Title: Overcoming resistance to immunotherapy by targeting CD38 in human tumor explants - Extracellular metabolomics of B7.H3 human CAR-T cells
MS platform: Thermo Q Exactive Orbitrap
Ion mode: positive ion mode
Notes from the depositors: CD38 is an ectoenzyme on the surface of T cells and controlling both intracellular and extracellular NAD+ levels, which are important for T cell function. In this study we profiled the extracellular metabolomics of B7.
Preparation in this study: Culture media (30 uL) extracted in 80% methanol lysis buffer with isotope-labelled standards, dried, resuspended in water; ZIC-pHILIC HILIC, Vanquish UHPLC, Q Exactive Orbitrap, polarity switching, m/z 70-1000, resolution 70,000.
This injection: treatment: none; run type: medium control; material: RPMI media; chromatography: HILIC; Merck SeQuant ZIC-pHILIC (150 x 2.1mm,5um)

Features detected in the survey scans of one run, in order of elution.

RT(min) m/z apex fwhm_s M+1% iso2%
0.12 137.082 1.5e6 6 - -
0.12 126.103 8.6e5 8 - -
0.12 111.092 7.0e5 5 - -
0.12 153.114 4.9e5 6 - -
0.12 117.066 3.9e5 6 - -
0.22 85.076 1.5e6 5 - -
0.22 103.087 6.3e5 10 - -
0.30 73.076 3.5e6 6 5 -
0.30 98.071 3.1e6 10 - -
0.30 97.076 1.5e6 6 - -
0.30 110.071 1.4e6 10 - -
0.30 101.071 1.3e6 7 - -
0.30 145.097 1.0e6 8 - -
0.30 127.087 7.6e5 11 - -
0.30 139.098 6.8e5 10 - -
0.30 117.066 6.8e5 7 - -
0.30 144.113 5.9e5 10 - -
0.30 115.087 5.5e5 8 - -
0.30 142.098 4.4e5 10 - -
0.30 131.082 3.9e5 6 - -
0.38 144.982 5.0e5 114 - -
0.40 122.071 2.0e6 6 - -
0.40 125.082 1.5e6 5 - -
0.40 179.093 1.3e6 6 - -
0.40 163.098 1.3e6 7 - -
0.40 193.109 1.2e6 6 - -
0.40 149.082 1.0e6 6 - -
0.40 123.067 9.4e5 6 - -
0.40 175.098 9.2e5 6 - -
0.40 164.093 7.3e5 6 - -
0.40 165.077 7.1e5 6 - -
0.40 191.093 7.1e5 6 - -
0.40 220.120 6.7e5 6 - -
0.40 202.109 6.6e5 6 - -
0.40 148.087 6.0e5 6 - -
0.40 205.109 5.9e5 6 - -
0.40 194.104 5.8e5 6 - -
0.40 177.114 5.5e5 6 - -
0.40 232.119 5.4e5 6 - -
0.40 178.109 5.1e5 6 - -
0.40 176.093 5.1e5 6 - -
0.40 209.104 4.8e5 5 - -
0.40 161.082 4.6e5 6 - -
0.40 142.061 4.3e5 6 - -
0.40 134.071 4.2e5 17 - -
0.40 189.114 3.8e5 6 - -
0.40 216.124 3.7e5 6 - -
0.40 195.088 3.7e5 5 - -
0.40 234.135 3.7e5 6 - -
0.42 137.082 3.0e6 6 - -
0.42 140.082 2.7e6 6 - -
0.42 151.098 1.8e6 6 - -
0.42 101.071 1.6e6 5 - -
0.42 136.087 1.5e6 6 - -
0.42 154.098 1.4e6 6 - -
0.42 97.076 1.3e6 5 - -
0.42 145.097 1.2e6 5 - -
0.42 117.066 9.5e5 5 - -
0.42 167.093 9.5e5 6 - -
0.42 170.093 9.3e5 6 - -
0.42 155.093 9.1e5 6 - -
0.42 181.109 8.4e5 6 - -
0.42 169.109 6.9e5 6 - -
0.42 138.103 6.6e5 6 - -
0.42 150.103 6.3e5 6 - -
0.42 141.077 6.3e5 5 - -
0.42 206.104 6.2e5 6 - -
0.42 103.087 5.9e5 5 - -
0.42 197.104 5.5e5 6 - -
0.42 217.120 5.4e5 5 - -
0.42 218.104 5.2e5 6 - -
0.42 208.120 5.0e5 6 - -
0.42 178.098 4.7e5 7 - -
0.42 131.082 4.2e5 5 - -
0.42 116.082 3.9e5 5 - -
0.42 183.088 3.7e5 6 - -
0.42 223.119 3.7e5 6 - -
0.72 85.076 2.4e6 6 - -
0.74 103.087 1.0e6 7 - -
0.76 101.071 9.3e5 6 - -
0.76 97.076 9.1e5 5 - -
0.89 126.103 6.5e5 5 - -
0.89 111.092 6.5e5 5 - -
1.03 85.076 2.6e6 5 - -
1.03 103.087 8.9e5 5 - -
1.05 137.082 2.1e6 6 6 -
1.05 220.119 5.9e5 6 - -
1.05 155.093 5.9e5 6 - -
1.05 232.119 4.4e5 6 - -
1.15 85.076 1.6e6 5 - -
1.15 103.087 6.9e5 5 - -
1.25 130.159 3.4e6 45 - -
1.27 211.181 4.7e5 91 15 -
1.33 194.118 5.3e5 96 - -
1.37 85.076 2.0e6 7 - -
1.39 122.071 3.0e6 6 5 -
1.39 110.071 2.7e6 6 - -
1.39 145.097 2.4e6 5 - -
1.39 151.098 2.4e6 6 8 -
1.39 154.098 2.2e6 6 - -
